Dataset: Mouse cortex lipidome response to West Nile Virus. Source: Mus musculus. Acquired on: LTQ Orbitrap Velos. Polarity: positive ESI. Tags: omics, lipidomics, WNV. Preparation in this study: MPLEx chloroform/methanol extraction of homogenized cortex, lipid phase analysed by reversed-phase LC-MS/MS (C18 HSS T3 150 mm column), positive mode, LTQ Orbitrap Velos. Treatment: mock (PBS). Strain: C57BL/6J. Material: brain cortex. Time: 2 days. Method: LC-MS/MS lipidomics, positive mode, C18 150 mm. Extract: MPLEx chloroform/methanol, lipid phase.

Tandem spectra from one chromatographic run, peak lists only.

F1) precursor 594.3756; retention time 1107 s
184.0423 78
535.3497 100
536.3452 12
539.3428 5
576.3904 5

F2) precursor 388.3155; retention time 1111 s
163.0868 39
168.9682 12
280.2693 11
290.3279 13
307.2850 14
325.3177 53
342.3966 33
343.2401 100
370.2765 37
371.3310 62

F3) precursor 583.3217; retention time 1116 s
98.9841 4
128.9525 8
155.0099 37
167.9788 15
184.0739 5
313.2729 4
314.2709 7
341.3032 20
437.2026 61
498.2553 100

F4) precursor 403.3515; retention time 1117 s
95.0853 4
145.1665 4
183.7773 4
283.2621 31
284.2660 100

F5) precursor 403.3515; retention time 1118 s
283.3550 54
284.2541 100
329.2650 20
340.2134 4
346.2654 4
358.1469 24
385.2975 44
386.3229 8

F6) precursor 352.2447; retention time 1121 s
158.9115 10
166.0449 12
194.0128 17
266.9524 7
298.2563 8
305.2588 15
307.8469 14
317.2299 14
334.2357 100
335.2372 86

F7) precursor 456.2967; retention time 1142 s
184.0723 5
313.2727 33
314.2768 24
315.2788 100
395.2453 4

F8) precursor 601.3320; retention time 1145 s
184.0848 24
313.3410 41
355.1006 27
498.2013 40
503.5731 28
509.3626 30
527.3805 36
540.2990 28
582.7621 27
583.4973 100

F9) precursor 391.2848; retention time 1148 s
71.0707 9
113.1468 20
148.9767 58
167.0591 22
249.1218 5
261.2036 20
279.1121 100
359.2300 21
373.2397 47
374.3548 4

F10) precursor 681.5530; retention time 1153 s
292.1765 24
310.2748 11
344.3185 6
605.3585 8
622.6810 10
623.5861 100
663.3050 15
664.3939 9
672.3585 8
673.0333 10

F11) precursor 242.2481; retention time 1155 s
88.0826 10
183.9361 62
196.1187 14
207.0896 88
208.1604 13
224.2797 62
225.2066 100

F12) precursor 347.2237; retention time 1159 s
170.0489 11
206.0432 32
264.1479 47
330.2040 100

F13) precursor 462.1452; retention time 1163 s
308.3249 18
399.2943 10
417.1894 7
419.3073 6
443.4192 5
444.3717 49
445.2387 100

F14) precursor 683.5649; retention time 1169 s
172.0586 11
210.1521 21
280.2644 21
292.3323 9
294.2719 32
296.2540 13
354.3184 12
607.5594 20
625.4525 100
665.5233 13

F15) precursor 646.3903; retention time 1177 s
184.0728 100
286.9894 28
287.9929 8
341.3038 11
465.2343 14
466.2372 50

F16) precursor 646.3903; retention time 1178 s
184.0123 27
286.9138 8
465.3244 26
466.3343 100
505.4731 9
583.2827 46
587.4478 5
588.5665 8
601.3201 7
628.4020 10

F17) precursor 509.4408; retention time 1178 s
120.9659 20
128.9520 19
155.0097 100
184.0723 74
223.0518 16
241.0624 29
253.1733 18
321.0296 58
368.2873 42
389.2992 34

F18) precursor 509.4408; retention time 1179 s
230.1113 100
338.3157 8
368.2777 13
421.3654 4
422.2377 17
433.4197 25
451.4234 9
453.2093 11
464.2246 5
491.3911 17

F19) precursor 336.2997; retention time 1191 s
165.1540 4
235.2042 4
238.1964 5
240.2947 5
291.2221 7
294.0172 5
301.2859 25
318.3535 14
319.3205 100

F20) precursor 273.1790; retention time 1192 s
149.1496 69
151.1858 28
175.0863 25
199.1734 24
203.1234 40
227.2835 35
231.2434 27
239.0200 19
255.2966 100
256.2871 29

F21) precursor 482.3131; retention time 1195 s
339.3811 5
340.2480 4
341.2722 20
462.3051 4
463.4787 6
464.3082 100
465.3642 16

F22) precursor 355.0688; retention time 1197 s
266.9358 100
284.9276 7
337.4042 5
339.0632 6
355.0687 45

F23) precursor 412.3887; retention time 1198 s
128.9528 15
217.0191 13
218.0208 15
220.0874 19
242.0938 100
301.1062 47
301.1394 47
328.0798 21
370.1268 13
395.2152 18

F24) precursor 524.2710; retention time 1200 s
104.1068 5
167.9792 24
184.0729 9
273.1794 32
274.1826 15
463.2184 100
524.2712 96

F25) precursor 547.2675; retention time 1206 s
220.8873 19
339.3268 6
341.2401 7
484.1118 11
489.3886 5
491.1960 100
528.4241 5
529.3828 21
530.5347 11
538.8247 10

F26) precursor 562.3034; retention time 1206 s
366.2794 14
421.3847 20
433.1283 87
499.3495 17
501.3820 27
502.3937 46
504.4575 31
506.2832 100
517.3036 22
544.3873 38

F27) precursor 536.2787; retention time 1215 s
149.0444 36
184.0728 79
281.0503 43
299.0609 66
344.9747 14
378.0938 24
379.0961 32
415.0350 29
434.1561 43
435.1583 100

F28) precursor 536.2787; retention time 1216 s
184.1059 11
281.0586 11
433.2092 7
434.1797 40
435.1563 100
480.3131 13
491.2639 10
503.1190 22
518.2877 36
519.1912 52

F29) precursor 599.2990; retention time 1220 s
184.2084 53
269.2227 20
273.0293 21
313.3218 33
342.3405 22
487.3972 45
541.2145 22
564.1484 30
580.6835 100
581.4720 38

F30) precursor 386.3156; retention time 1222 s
214.9734 40
219.1594 54
297.3699 46
308.2399 48
322.3422 76
356.7337 28
368.3081 100

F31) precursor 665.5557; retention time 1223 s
387.2996 4
415.1161 12
589.5518 26
607.5913 100
608.4079 5
647.5322 12
648.4948 6
656.6786 4

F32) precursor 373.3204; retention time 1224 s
178.0175 4
187.0965 13
233.0823 14
284.2665 7
285.0087 16
286.0080 11
287.0053 53
332.1878 14
357.0662 100
373.3203 80

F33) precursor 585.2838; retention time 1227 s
339.2056 16
477.9598 11
491.3738 11
521.4419 16
522.5182 11
527.4209 34
539.4118 16
540.3079 100
567.4063 72
568.3598 23

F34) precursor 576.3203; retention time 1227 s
119.0852 100
133.0643 11
263.1272 18

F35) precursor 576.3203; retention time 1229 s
306.9758 4
397.2242 7
411.2583 5
518.3880 5
530.4871 7
531.2947 100
558.4481 9
559.3926 6

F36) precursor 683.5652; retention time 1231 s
172.0046 18
210.1277 22
280.2906 16
294.2302 76
296.1534 24
316.2489 25
596.4562 16
607.6125 16
625.5342 100
665.4432 17

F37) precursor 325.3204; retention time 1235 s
95.0853 95
97.1010 55
107.0853 45
109.1006 100
123.1167 69
135.1165 67
217.1951 58
253.2144 64
285.1728 50
307.2585 46

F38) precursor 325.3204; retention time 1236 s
123.1125 11
165.1995 16
168.8801 10
193.1156 10
235.2936 19
253.2891 100
269.0880 17
280.2803 83
307.3241 71
308.1563 13

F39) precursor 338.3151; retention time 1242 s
160.0308 7
199.1464 20
213.1643 18
220.8256 6
224.2000 7
225.9974 13
266.1740 23
306.1270 10
320.1812 16
338.3123 100

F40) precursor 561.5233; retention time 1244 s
246.2440 6
263.2842 8
264.2311 12
265.2075 10
280.2107 48
281.2278 100
282.2032 50
364.3491 7
365.3731 15
544.4693 6

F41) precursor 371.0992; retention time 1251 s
102.0548 16
149.0444 7
200.1639 4
227.1749 22
266.9979 9
268.9777 5
281.0507 6
285.0089 100
299.0605 9
355.0688 13

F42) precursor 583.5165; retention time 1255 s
269.2418 18
280.2769 13
287.2340 30
304.3040 64
341.2589 26
442.5383 71
444.4245 31
473.2317 14
523.2910 14
565.3323 100

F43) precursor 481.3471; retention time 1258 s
167.9832 13
275.8353 5
377.3594 5
409.3707 6
421.2546 100
423.0099 8
463.2918 13

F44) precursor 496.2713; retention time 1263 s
104.0803 8
184.0965 31
216.9815 13
302.1378 5
356.9420 7
381.9146 7
433.4492 6
440.3015 27
466.2873 9
478.4404 100

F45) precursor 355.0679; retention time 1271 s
266.9489 100
284.9506 6
319.3706 6
337.3744 18

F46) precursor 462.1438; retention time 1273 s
145.9970 6
176.9920 7
401.2416 14
418.2399 43
419.2499 100

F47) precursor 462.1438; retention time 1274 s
257.0469 7
401.2731 80
417.3104 19
418.2353 84
419.2382 100
443.3579 5
444.3476 23
445.1996 19

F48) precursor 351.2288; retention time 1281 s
175.1941 6
181.1595 8
239.0848 16
263.2518 8
265.2903 9
285.2131 11
289.2727 17
306.8693 8
323.7251 7
333.3006 100

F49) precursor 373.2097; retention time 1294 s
187.0957 9
233.0838 4
268.9947 2
284.2651 4
285.0085 12
286.0086 7
287.0056 38
301.0573 3
357.0661 41
373.2103 100

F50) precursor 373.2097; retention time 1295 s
357.0191 100

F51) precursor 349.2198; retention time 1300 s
170.0555 12
206.0348 6
207.0067 8
208.0169 32
264.2229 5
265.1205 14
266.1141 47
331.1719 34
332.1820 100

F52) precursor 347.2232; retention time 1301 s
170.1231 9
171.0727 8
205.9768 27
207.0055 18
264.1407 27
265.1531 37
330.1949 42
331.1988 100

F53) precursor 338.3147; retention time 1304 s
170.0149 18
226.1154 32
236.9935 16
239.0364 20
240.2461 20
278.0894 19
303.3143 44
320.2655 100
321.2230 63
321.8956 17

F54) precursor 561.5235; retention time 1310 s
264.2023 15
280.3496 82
281.2508 100
282.2180 70
501.4737 9
504.2236 8
516.4430 8
543.5726 28
544.4720 28
552.2538 8

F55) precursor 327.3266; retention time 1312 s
174.9603 12
251.0718 100
267.1707 11
269.2158 12
279.2660 12
282.2774 61
283.3530 25
292.2090 10
309.2837 27
310.3707 43

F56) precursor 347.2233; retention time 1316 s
170.0602 12
206.0242 33
264.1304 47
330.1619 100

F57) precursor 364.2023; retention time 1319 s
208.1022 14
209.1653 11
221.9998 75
248.1320 16
280.1538 21
281.1111 23
304.2871 12
319.2281 40
346.2346 100
347.2879 79

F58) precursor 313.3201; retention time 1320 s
97.1122 15
129.0779 17
183.1545 38
201.2221 24
205.1156 62
211.1198 26
229.2424 19
257.2443 14
281.2675 22
295.2865 100

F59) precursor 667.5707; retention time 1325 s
186.9302 31
325.2628 25
369.2759 39
606.3056 40
607.5375 59
613.3860 42
650.2805 27
651.4686 33
652.6980 100
658.4145 25

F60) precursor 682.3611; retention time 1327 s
337.0232 13
393.0854 22
469.1163 7
525.1795 49
526.1830 16
581.2412 100
582.2456 41
637.3038 12
638.3077 6

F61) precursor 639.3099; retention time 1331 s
393.0849 5
394.0885 8
395.0909 7
526.1826 15
527.1851 34
582.2447 22
583.2478 100
639.3105 14

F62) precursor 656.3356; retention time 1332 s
371.3000 5
515.4438 15
637.5247 6
638.4587 13
639.3663 100

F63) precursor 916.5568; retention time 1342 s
184.0728 8
393.0857 6
525.1811 21
581.2407 100
637.3030 30

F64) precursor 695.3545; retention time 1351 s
337.1965 53
551.7696 55
560.7518 100
597.5565 85
610.3820 72
659.9450 79
673.4576 82
676.4088 91
677.5059 63
687.2046 67

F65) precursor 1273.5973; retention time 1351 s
525.2538 13
581.3447 40
582.1912 4
637.3492 100

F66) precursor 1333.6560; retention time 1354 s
733.5713 25
766.2460 30
828.4077 27
929.9729 33
1066.8149 59
1233.6620 100
1248.6339 38
1273.1698 24
1275.9299 53
1315.1256 25

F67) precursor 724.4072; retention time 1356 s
519.2577 36
538.1058 49
584.5225 38
601.4456 35
626.6758 61
627.5474 61
648.2562 35
706.3414 48
707.4430 100
716.6425 34

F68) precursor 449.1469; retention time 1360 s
288.2953 5
291.1420 9
310.3527 4
361.0106 4
392.1273 5
393.0851 100
394.1769 9
413.4020 6
431.4350 11
440.9212 11

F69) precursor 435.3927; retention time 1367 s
154.0725 41
171.0939 100
322.9321 6
417.3814 6
418.3864 69

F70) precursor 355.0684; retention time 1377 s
266.9862 100
285.0549 6
337.3281 10
339.1751 5

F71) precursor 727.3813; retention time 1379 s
184.0726 55
241.7921 6
313.1221 7
369.1812 46
553.1398 6
557.2029 22
596.3894 7
613.2676 83
669.3297 100
727.3759 9

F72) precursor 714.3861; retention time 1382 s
181.0252 4
283.1083 4
283.2622 6
313.1190 11
369.1812 56
557.2048 31
613.2672 100
669.3296 98

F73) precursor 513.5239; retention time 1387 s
256.2226 56
257.2387 100
258.2552 56
513.5231 4

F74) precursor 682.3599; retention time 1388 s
184.0728 5
337.0230 11
393.0847 19
469.1152 7
525.1790 45
581.2407 100
637.3031 12

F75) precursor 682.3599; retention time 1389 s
342.1109 5
524.2375 6
584.6584 5
623.4245 7
637.2997 100
664.5582 12

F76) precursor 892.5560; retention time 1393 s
184.0726 98
256.2621 49
257.2655 17
525.1802 23
581.2394 100
636.2905 17
637.2957 38
709.4645 33
751.4747 9
833.4579 11

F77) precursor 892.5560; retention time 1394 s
636.3563 24
637.3900 100
638.1479 6
707.6047 7
709.9736 6
751.5293 12
805.6564 16
833.4888 32
849.5991 10
874.5699 46

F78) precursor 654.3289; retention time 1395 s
297.3339 51
341.3575 41
465.2666 43
526.5161 34
527.2546 44
567.3338 38
595.3616 35
598.4362 29
603.4702 38
636.3678 100

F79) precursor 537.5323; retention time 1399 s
149.0447 32
167.0556 11
256.2625 100
265.2512 12
281.0506 22
282.0504 26
282.2785 30
299.0602 38
300.0618 35
416.0379 30

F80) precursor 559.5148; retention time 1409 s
280.3019 11
417.4472 12
418.3320 47
499.2892 17
514.4638 21
516.4249 11
541.2968 100
542.4061 50
550.2928 33
551.0873 29

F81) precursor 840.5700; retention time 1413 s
207.9061 11
221.0869 16
633.8100 15
655.5520 100
699.5786 27
717.5576 43
742.8179 15
753.7246 32
797.5409 70
822.4957 59

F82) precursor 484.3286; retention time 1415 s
312.3166 4
341.3040 26
342.3074 20
343.3105 100

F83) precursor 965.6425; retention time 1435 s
227.1323 19
465.4466 14
482.3674 64
483.3778 78
484.4545 70
878.4786 16
880.5658 19
907.6011 20
947.5969 84
948.7284 100

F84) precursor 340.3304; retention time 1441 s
83.1082 18
95.1163 26
111.0372 10
139.1292 18
215.2701 13
218.9230 7
264.2505 6
285.2500 100
304.2128 14

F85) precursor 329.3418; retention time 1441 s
98.9840 100
174.9919 8
187.1112 9
197.0797 10
203.0713 6
255.1189 13
268.2624 10
286.3085 10
311.3130 15
312.3158 6

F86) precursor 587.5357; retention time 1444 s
304.2097 31
305.2646 33
306.3207 25
341.2698 25
342.2284 61
396.1928 100
447.4188 22
545.3536 34
569.2993 54
570.4141 51

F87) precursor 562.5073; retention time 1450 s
341.4409 40
488.4633 57
545.4357 100

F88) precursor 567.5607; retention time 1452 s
185.0151 21
239.2863 20
284.0520 20
493.4489 39
507.4021 33
513.9157 25
531.5547 18
535.5049 26
549.3877 100
550.2237 32

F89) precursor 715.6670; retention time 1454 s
184.0728 100
185.0769 8
191.1423 10
246.1139 5
341.2995 6
503.3707 13
525.3523 55
575.3900 33
593.4032 11
623.3336 25

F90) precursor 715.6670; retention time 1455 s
421.1245 18
553.3235 16
574.5295 25
628.3630 18
666.4518 56
671.5564 24
687.6042 17
697.6265 100
698.5759 22
707.0841 24

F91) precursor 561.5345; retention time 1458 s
155.1433 31
238.9070 33
309.1854 32
420.8702 39
447.5245 41
500.4363 59
503.3164 77
513.5477 56
543.0011 60
544.7116 100

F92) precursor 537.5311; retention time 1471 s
149.0444 68
167.0549 24
211.0178 69
271.1440 32
281.0500 56
282.0500 60
299.0609 84
300.0615 100
345.9741 34
416.0361 52

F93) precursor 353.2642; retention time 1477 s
161.1403 44
173.1303 33
217.2370 37
237.2333 41
287.2612 43
294.1464 25
296.1395 79
318.2694 85
335.3998 100
336.2693 63

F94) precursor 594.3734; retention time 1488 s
341.3067 61
453.2713 6
464.3373 22
482.3314 100
576.4157 13

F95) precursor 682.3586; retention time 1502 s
167.9790 10
353.1863 39
449.2375 18
510.2910 38
525.1679 16
581.2316 100
581.3052 22
637.2932 35
637.3540 51
682.3575 15

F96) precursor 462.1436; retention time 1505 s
180.9781 41
181.0247 44
184.0729 33
304.2604 38
333.1458 51
341.0160 46
347.1595 60
359.0269 100
361.1771 44
375.1908 48

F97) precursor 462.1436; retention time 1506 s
183.9695 10
304.2822 59
341.2304 16
361.0699 9
375.2493 32
387.3238 9
389.3112 26
402.3388 24
443.3369 34
445.2301 100

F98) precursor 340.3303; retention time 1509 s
124.1458 34
186.0402 81
213.2011 20
265.2428 82
269.2554 56
276.1862 19
294.2996 24
305.3580 47
322.2069 78
325.2036 100

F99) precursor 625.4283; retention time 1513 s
230.1941 17
341.1639 23
406.1272 35
407.0506 54
484.5601 44
540.1860 21
565.3956 32
593.4813 100
607.3360 63
608.5680 35

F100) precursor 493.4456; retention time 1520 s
128.8857 11
141.1092 7
375.2321 12
383.3176 8
408.4139 8
421.4250 11
435.4247 100
448.3779 7
475.4223 23
476.5292 9

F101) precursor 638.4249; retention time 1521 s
128.9516 8
301.2104 32
394.0896 9
395.0871 12
526.1845 10
527.1849 35
541.4124 8
551.8566 8
582.2411 17
583.2467 100

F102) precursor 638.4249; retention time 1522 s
219.1731 6
298.2077 5
467.4269 5
527.3897 8
565.1451 6
581.6501 5
582.3989 25
583.3412 100
584.1816 4
621.6028 36

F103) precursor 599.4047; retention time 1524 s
273.1799 54
295.0094 42
313.3599 88
343.2007 55
467.2357 57
514.2812 56
539.4520 46
543.2473 100
568.6295 97
581.4032 90

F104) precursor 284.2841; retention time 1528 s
199.2333 5
248.2425 56
249.2386 46
266.2338 92
267.2708 100

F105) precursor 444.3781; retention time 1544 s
164.9434 23
301.2808 42
311.3503 25
317.3708 26
359.2450 18
381.3364 38
399.3683 100
426.4939 98
427.3317 75
429.1213 28

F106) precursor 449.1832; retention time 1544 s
117.0097 64
147.0202 28
165.0307 18
197.0568 9
213.0071 9
243.0175 47
260.9739 9
294.3148 100
295.3182 35
393.0676 9

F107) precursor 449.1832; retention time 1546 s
147.0023 6
243.0191 100
295.3236 8
393.1084 18
417.1862 23

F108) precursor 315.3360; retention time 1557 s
177.0927 13
187.1305 17
189.1772 15
213.1439 14
221.1692 22
241.2871 25
255.1480 25
269.2968 23
297.2222 100
301.2320 13

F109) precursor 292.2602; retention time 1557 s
162.1338 2
184.9023 2
247.2042 3
258.9107 2
264.1980 2
274.1808 4
275.1989 6
292.2602 100

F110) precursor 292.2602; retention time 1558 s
123.1319 14
142.1218 19
208.1892 20
209.9921 19
247.1779 29
247.9304 19
257.2035 20
258.1983 17
274.2482 59
275.1641 100

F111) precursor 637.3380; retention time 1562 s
165.0308 20
241.0618 9
297.1244 15
353.1868 100
525.2189 27
581.2801 82
637.3411 63

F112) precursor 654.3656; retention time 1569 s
324.2480 43
369.1680 35
465.3449 36
510.4954 38
511.4825 33
567.2745 43
593.4719 100
594.3757 29
611.1703 36
636.3667 48

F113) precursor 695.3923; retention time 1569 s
184.0722 5
353.1865 18
525.2203 4
581.2769 42
637.3397 100
695.3891 12

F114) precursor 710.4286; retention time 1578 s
117.0907 7
184.0731 9
353.1861 26
525.2134 6
563.6802 4
569.4186 11
581.2772 44
637.3401 100
682.1290 4

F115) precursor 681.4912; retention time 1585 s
251.7553 5
327.2844 6
341.3014 8
377.2738 83
546.9242 9
596.4673 5
638.4374 6
651.1487 5
663.5450 24
672.9708 100

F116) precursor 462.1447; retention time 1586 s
377.2146 100
417.2936 5
444.3740 15
445.0932 38

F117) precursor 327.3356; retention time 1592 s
113.1078 4
175.0530 8
251.0188 100
251.9439 7
253.1649 6
263.2941 6
281.2685 42
299.3633 6
309.3387 21

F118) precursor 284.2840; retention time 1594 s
185.2120 5
199.1300 4
247.2617 6
248.2136 54
249.2591 47
266.2598 100
267.2500 93
